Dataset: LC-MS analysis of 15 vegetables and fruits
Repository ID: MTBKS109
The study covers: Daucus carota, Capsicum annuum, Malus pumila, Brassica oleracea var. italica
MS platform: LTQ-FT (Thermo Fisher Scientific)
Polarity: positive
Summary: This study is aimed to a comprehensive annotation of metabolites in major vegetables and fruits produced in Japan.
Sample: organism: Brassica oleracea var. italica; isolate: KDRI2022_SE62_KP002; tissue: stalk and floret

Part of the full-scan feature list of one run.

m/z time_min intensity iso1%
505.151 25.09 4.1e4 -
959.673 25.09 2.1e4 -
960.320 25.09 1.6e4 -
294.154 25.12 6.4e4 -
780.312 25.16 1.1e5 -
750.202 25.16 3.5e4 -
843.093 25.16 3.0e4 -
882.255 25.20 2.1e4 -
342.140 25.25 3.9e4 -
538.127 25.28 5.5e4 -
328.150 25.28 1.7e4 -
664.228 25.32 4.8e4 -
591.211 25.32 1.9e4 -
517.176 25.32 1.4e4 -
374.056 25.32 1.2e4 -
481.105 25.36 6.6e4 -
333.176 25.36 1.3e4 -
361.172 25.36 1.0e4 -
819.213 25.40 7.3e4 35
294.100 25.40 4.3e4 -
261.144 25.40 3.2e4 -
803.245 25.40 2.9e4 29
826.314 25.40 2.3e4 72
539.134 25.40 1.2e4 -
417.161 25.40 1.1e4 -
280.084 25.40 1.1e4 -
446.151 25.45 6.8e4 -
834.168 25.45 2.3e4 -
720.291 25.49 3.4e4 -
825.226 25.49 1.5e4 -
749.424 25.49 8.6e3 -
464.223 25.49 8.3e3 -
670.709 25.53 1.1e4 -
870.315 25.53 1.0e4 -
1062.335 25.57 1.2e5 46
567.190 25.57 6.7e4 -
152.056 25.57 2.2e4 -
1032.370 25.57 1.5e4 -
342.165 25.57 6.9e3 -
269.088 25.60 8.2e4 -
